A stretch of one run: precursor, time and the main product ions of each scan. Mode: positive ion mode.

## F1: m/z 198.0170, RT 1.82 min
102.091 9
114.980 5
115.964 79
132.990 10
133.974 18
156.991 80
158.081 5
158.154 100

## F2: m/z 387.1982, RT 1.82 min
90.976 5
141.093 2
142.061 2
245.769 2
341.194 19
387.198 100

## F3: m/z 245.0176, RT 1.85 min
84.960 11
114.980 10
118.975 10
132.990 14
133.962 11
136.985 41
144.992 24
157.986 10
160.001 34
162.965 11
163.003 31
180.975 48
186.019 58
199.012 9
201.991 11
203.991 100
204.991 9
245.017 17

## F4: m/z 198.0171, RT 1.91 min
100.075 3
102.091 6
115.964 100
132.991 14
133.975 21
156.991 91
158.154 80

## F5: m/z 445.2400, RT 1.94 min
273.720 4
374.766 4
399.238 13
445.239 100

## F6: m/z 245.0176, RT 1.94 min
107.959 6
114.980 9
132.990 16
136.985 25
144.992 8
157.986 6
160.002 38
162.965 11
163.002 8
173.981 8
180.975 34
186.018 22
199.012 14
201.990 6
202.992 6
203.991 100
204.990 9
245.018 19

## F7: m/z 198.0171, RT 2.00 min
100.076 4
113.963 5
114.980 7
115.964 89
132.991 15
133.975 20
156.991 100
158.154 60
198.017 4

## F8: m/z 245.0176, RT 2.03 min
107.959 6
114.980 9
132.991 14
133.962 6
136.985 25
150.965 6
157.986 8
160.001 35
162.907 7
162.964 13
173.981 7
180.975 30
186.018 12
199.012 12
201.991 7
203.991 100
204.992 8
245.017 22

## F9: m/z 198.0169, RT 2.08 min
102.091 5
113.963 5
114.980 5
115.964 80
132.990 12
133.975 17
154.990 5
156.991 100
157.993 4
158.154 36

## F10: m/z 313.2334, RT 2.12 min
83.021 2
134.001 1
184.889 10
313.234 100

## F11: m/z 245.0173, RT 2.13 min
107.959 7
114.980 10
118.975 8
132.990 16
133.962 9
136.985 33
150.965 10
157.986 14
160.001 51
162.907 23
162.965 14
173.981 9
180.975 35
199.012 16
201.991 11
202.992 12
203.991 100
245.017 19

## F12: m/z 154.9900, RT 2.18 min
90.001 6
99.006 3
101.011 6
112.018 26
113.017 90
114.016 34
114.029 11
114.066 86
114.091 100
115.069 4
115.095 6
119.957 4
133.032 10
134.031 6

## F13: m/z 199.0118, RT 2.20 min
76.933 4
90.977 40
114.980 7
115.964 70
117.959 43
132.990 13
133.974 13
135.970 7
156.991 100
158.154 36
158.986 53
159.157 4

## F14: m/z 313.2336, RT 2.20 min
83.022 4
142.850 3
184.889 45
185.888 3
225.917 3
306.910 3
313.234 100

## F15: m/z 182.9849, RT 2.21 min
101.071 4
113.963 5
114.980 8
118.967 33
120.015 7
121.015 12
122.013 10
130.020 10
132.990 8
139.988 28
140.994 6
141.026 4
141.983 100
142.026 13
163.038 4

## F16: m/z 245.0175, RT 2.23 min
114.980 8
118.975 5
132.969 5
132.990 13
136.985 23
157.986 7
160.001 45
162.907 52
162.964 10
163.907 6
180.975 22
199.012 15
201.990 11
202.992 12
203.934 8
203.991 100
204.992 7
245.018 30

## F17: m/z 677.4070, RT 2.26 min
140.742 3
631.400 18
632.409 4
677.408 100

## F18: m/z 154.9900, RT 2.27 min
90.001 8
112.018 21
113.017 78
114.016 39
114.029 9
114.066 79
114.091 100
115.086 3
115.095 6
122.022 4
133.032 13
134.032 4

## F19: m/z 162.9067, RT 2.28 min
80.948 100
105.033 10
114.980 22
116.975 13
121.024 3
121.039 10
122.060 54
123.055 34
123.063 4
123.091 26
132.990 45
134.986 22
136.983 3
141.036 10
142.034 9
156.007 4
156.990 20
158.986 13

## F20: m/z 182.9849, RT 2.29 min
114.980 8
118.967 27
120.015 9
121.015 24
122.012 7
130.020 6
131.018 6
132.990 9
139.988 25
140.994 7
141.983 100
142.026 14
143.025 3
162.041 7

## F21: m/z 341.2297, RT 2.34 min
90.977 23
96.953 4
101.060 3
160.185 4
184.889 27
225.755 4
235.896 7
252.875 5
257.913 6
258.911 23
283.263 7
301.916 5
341.230 100

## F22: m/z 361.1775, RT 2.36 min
90.976 23
114.892 5
184.889 9
194.145 5
326.349 5
344.825 5
361.178 100

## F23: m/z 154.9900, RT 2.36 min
112.018 14
113.017 50
114.016 17
114.030 11
114.066 100
114.091 93
115.070 6
115.095 5
133.032 13

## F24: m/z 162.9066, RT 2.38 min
80.948 100
105.033 8
114.980 9
116.976 3
122.060 39
122.070 6
123.044 4
123.055 24
123.063 3
123.091 22
132.990 20
134.986 14
141.036 7
156.990 10
158.986 7

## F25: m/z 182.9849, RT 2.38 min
101.071 6
113.963 3
118.967 30
120.015 14
121.015 22
122.013 11
130.020 4
132.991 12
139.988 27
140.994 4
141.026 6
141.066 4
141.983 100
142.027 14
143.024 6
154.990 4
162.042 14
181.014 3

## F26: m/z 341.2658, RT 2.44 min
90.977 8
91.927 2
184.889 14
252.877 2
258.910 4
283.263 4
301.916 2
341.266 100

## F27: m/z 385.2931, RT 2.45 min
120.143 6
162.907 29
284.813 8
385.293 100

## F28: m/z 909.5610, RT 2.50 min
91.126 3
91.928 4
97.065 3
101.962 3
283.018 61
324.049 5
649.512 7
692.164 5
895.172 5
909.574 100

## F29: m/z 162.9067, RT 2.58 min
80.948 100
105.034 4
122.060 23
123.055 15
123.092 36
147.091 3

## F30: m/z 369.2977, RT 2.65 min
126.063 3
311.293 32
337.346 3
369.297 100

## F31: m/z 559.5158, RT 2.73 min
97.032 4
156.943 4
184.889 6
196.793 4
216.205 4
226.952 6
346.084 5
559.514 100

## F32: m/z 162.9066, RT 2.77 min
80.948 100
122.060 14
123.055 11
123.091 26

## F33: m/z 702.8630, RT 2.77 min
90.977 30
158.964 50
226.951 100
227.955 3
294.938 4
362.925 22
430.915 4
670.453 12

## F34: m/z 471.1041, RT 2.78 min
90.977 83
91.925 6
102.113 5
116.053 31
128.143 4
158.964 76
172.115 44
196.953 4
226.951 100
332.123 5
388.474 6
471.106 50

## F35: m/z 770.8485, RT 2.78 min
90.977 30
158.964 36
183.922 4
226.952 100
309.062 3
362.926 27
419.737 4
430.915 12
462.921 3
662.833 3
664.467 3

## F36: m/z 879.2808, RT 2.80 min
116.053 23
128.143 5
172.115 47
173.119 3
309.051 7
471.105 100
472.108 23

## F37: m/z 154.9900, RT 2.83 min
112.018 5
113.017 31
114.017 13
114.030 13
114.066 100
114.091 76
115.069 6
115.087 4
115.095 5
133.032 5

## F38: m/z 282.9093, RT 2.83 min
85.101 7
90.977 12
158.964 5
242.284 100
243.287 16

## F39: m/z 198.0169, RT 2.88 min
114.980 6
115.964 66
132.990 11
133.974 10
156.991 100
157.994 3
158.154 15
198.016 5

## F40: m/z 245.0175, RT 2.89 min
114.980 8
118.975 5
132.990 14
133.962 6
136.985 21
157.986 9
160.001 44
162.907 38
162.964 6
163.907 5
173.981 6
174.989 5
180.975 19
199.012 14
203.934 6
203.991 100
204.992 7
245.018 30

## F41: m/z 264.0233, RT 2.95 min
90.980 27
108.990 7
114.980 14
132.990 14
133.986 34
151.996 9
157.986 7
175.012 52
176.991 46
199.012 5
203.991 5
218.018 100
219.018 7
222.997 4

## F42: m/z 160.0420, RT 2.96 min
108.015 7
108.023 6
109.015 5
111.020 25
112.967 5
113.963 9
114.980 51
115.964 11
118.028 17
119.025 32
120.024 7
132.990 100
141.036 30
153.993 5
154.990 17
156.006 16
156.991 50
157.985 18

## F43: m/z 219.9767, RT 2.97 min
105.033 100
137.923 5
139.988 13
155.933 5
178.949 17
180.065 13
219.976 6

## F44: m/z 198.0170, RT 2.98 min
114.980 6
115.964 63
132.990 13
133.975 11
156.991 100
157.995 4
158.154 5
198.017 4

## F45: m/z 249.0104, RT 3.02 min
84.960 61
124.087 43
125.090 30
125.986 42
126.972 20
140.978 27
143.997 13
161.996 11
163.995 54
167.013 73
167.998 30
184.969 22
203.006 12
205.986 24
206.988 36
207.110 12
207.984 100
249.011 30

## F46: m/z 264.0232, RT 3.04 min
90.980 23
108.991 5
114.980 15
132.991 17
133.986 39
151.997 6
157.986 13
160.001 4
175.012 48
176.992 53
186.018 23
199.012 3
205.025 3
218.018 100
219.017 6

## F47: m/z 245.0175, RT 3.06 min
114.980 9
118.975 6
132.990 13
133.962 7
136.985 25
144.992 8
157.986 11
160.001 43
162.907 37
162.965 9
163.003 7
173.981 7
180.975 29
186.018 25
199.012 15
203.991 100
204.990 11
245.018 26

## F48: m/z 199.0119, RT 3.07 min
90.977 15
114.980 6
115.964 62
117.959 41
128.951 4
132.990 13
133.974 14
135.970 9
139.988 3
156.991 100
157.992 4
158.154 21
158.986 58
169.977 5

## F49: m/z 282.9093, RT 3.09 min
85.030 5
90.976 11
139.832 7
168.977 6
201.975 14
242.284 100
254.913 8

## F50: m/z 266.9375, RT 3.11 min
84.960 8
90.977 74
98.986 5
115.964 5
139.988 15
140.996 19
144.992 34
158.964 24
161.970 15
163.003 33
177.967 18
184.001 13
184.986 40
186.018 100
210.005 15
218.993 7
226.012 8
227.046 8

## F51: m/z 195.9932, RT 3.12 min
112.967 14
113.964 72
130.978 3
131.974 17
153.993 11
154.990 100
155.993 7
178.990 4

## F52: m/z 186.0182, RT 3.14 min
76.039 3
103.956 5
104.045 16
120.965 3
121.966 37
143.981 5
144.982 100
145.984 4
146.060 21

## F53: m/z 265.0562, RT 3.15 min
133.986 10
144.992 36
163.002 31
176.991 21
177.967 39
184.003 33
186.018 100
191.994 8
194.994 17
200.982 9
205.024 16
210.004 40
218.018 24
218.993 37
219.017 18
220.013 12
225.030 9
227.044 10

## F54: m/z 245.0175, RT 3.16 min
84.960 19
98.987 10
125.986 8
132.990 9
136.985 18
144.992 36
160.002 22
162.907 17
163.002 33
180.975 15
186.018 100
199.012 8
202.993 7
203.991 60
204.989 15
205.024 11
227.045 14
245.018 13

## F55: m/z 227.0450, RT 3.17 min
84.960 33
98.986 13
116.997 8
117.980 9
125.986 14
139.988 16
140.013 10
140.996 17
141.983 10
142.991 14
144.992 27
161.969 10
163.002 33
167.013 9
184.985 30
186.018 100
186.981 21
227.045 14

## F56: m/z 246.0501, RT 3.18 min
84.960 21
98.986 11
124.087 41
125.986 9
136.985 11
144.992 30
160.001 12
161.997 8
162.907 10
163.002 34
180.975 8
186.018 100
203.991 26
204.989 9
205.024 11
205.986 20
218.993 9
227.045 12

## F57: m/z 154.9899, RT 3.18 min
90.001 6
93.020 4
101.011 7
102.025 13
112.018 16
113.017 57
113.051 5
114.017 20
114.029 9
114.066 68
114.091 100
115.095 8
119.957 4
133.032 5
134.046 7

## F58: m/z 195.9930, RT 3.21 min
112.967 8
113.964 77
131.974 21
153.993 6
154.990 100
155.993 5

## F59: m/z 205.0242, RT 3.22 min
84.960 19
108.848 5
113.964 70
124.087 5
125.964 5
131.974 8
146.060 10
154.990 100
164.070 28
166.992 5
175.865 4
178.990 5
186.019 20
196.016 7
197.041 5
201.990 6

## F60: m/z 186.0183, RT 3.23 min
76.040 3
84.960 7
103.956 8
104.045 25
121.966 46
143.981 5
144.982 100
146.060 40

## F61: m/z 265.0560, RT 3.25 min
84.960 17
101.950 8
144.992 40
160.986 7
163.003 38
177.967 26
184.002 19
186.019 100
191.994 9
194.994 12
195.978 9
200.984 15
205.024 25
210.005 28
218.994 24
219.015 7
227.045 9
246.051 9

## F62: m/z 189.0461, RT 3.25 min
103.955 12
107.967 8
121.040 3
121.966 46
123.964 14
130.025 3
144.982 100
146.060 10
146.980 33
148.087 4
149.013 3

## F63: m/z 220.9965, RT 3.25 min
97.991 3
98.987 10
105.033 100
106.037 7
111.968 7
116.997 7
128.951 4
135.008 6
139.963 5
140.013 11
152.995 4
157.974 3
158.024 8
169.977 8
180.065 11
180.990 15
181.039 14

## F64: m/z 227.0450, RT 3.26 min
84.960 34
98.986 14
116.997 8
125.986 15
139.988 6
140.013 9
140.996 6
144.992 29
158.024 5
163.003 37
167.013 9
184.985 12
186.018 100
186.956 6
186.981 7
187.022 5
204.029 6
227.045 12

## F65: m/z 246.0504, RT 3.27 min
84.960 22
98.986 10
116.997 5
124.087 16
125.986 9
140.013 7
144.992 35
160.002 6
163.002 41
177.967 6
186.018 100
203.991 13
204.029 7
204.990 7
205.024 11
205.987 8
218.993 8
227.045 12

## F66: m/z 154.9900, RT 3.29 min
93.020 6
102.025 20
112.018 11
113.017 34
113.051 3
113.964 3
114.017 14
114.029 6
114.066 55
114.091 100
115.095 7
134.046 5

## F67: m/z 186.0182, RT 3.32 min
76.040 4
84.960 9
103.050 3
103.956 6
104.045 24
121.966 47
144.982 100
146.060 46
146.081 3

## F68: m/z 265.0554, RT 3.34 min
84.960 16
144.992 52
148.988 11
163.003 54
172.988 11
177.967 59
184.003 15
186.018 100
191.993 20
194.993 21
195.977 14
200.983 23
205.024 25
210.004 57
218.994 47
227.045 10
237.999 13
243.988 17

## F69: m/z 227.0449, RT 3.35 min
84.960 40
98.986 15
116.997 9
125.986 16
139.988 7
140.013 9
140.996 7
144.992 33
158.024 6
163.003 46
163.940 9
167.013 8
169.977 6
184.985 14
186.018 100
186.956 16
186.981 9
227.045 12

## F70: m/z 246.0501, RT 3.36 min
84.960 27
98.987 11
116.997 7
124.087 15
125.986 9
140.013 7
144.992 41
160.002 7
163.002 52
177.967 24
180.975 8
186.018 100
200.983 7
203.992 22
205.024 10
205.987 10
218.994 22
227.045 11

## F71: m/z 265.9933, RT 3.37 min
84.960 20
113.963 14
144.992 35
148.988 18
163.002 55
177.967 100
184.003 16
184.986 13
186.018 83
191.993 24
194.993 27
195.977 24
200.983 30
205.024 16
210.005 75
218.994 55
238.000 15
243.989 16

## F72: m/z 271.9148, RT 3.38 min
83.022 8
84.960 9
98.987 6
117.959 7
144.992 28
163.003 48
178.991 12
186.018 100
189.992 12
211.982 7
226.008 8
231.018 8

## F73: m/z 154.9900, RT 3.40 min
90.001 5
102.025 16
111.030 4
112.018 7
113.017 28
113.964 15
114.016 15
114.030 5
114.066 50
114.091 100
115.095 7
131.974 4
134.046 4
154.990 10

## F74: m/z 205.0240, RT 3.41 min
84.960 7
113.964 93
131.974 23
154.990 100
155.992 6
182.985 5
186.018 4
196.015 4

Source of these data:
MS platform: Q Exactive
Study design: Rat plasma and urine were profiled by untargeted LC-MS/MS to study gut microbiome metabolites that are cleared by renal organic anion transporters. The runs include plasma and urine samples from rats, blanks, standard mixes, resuspension solvent and wash runs.
Run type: blank
Method: C18 RP-UHPLC, Q Exactive, positive mode
Tags: Urine, Plasma, metabolomics
MassIVE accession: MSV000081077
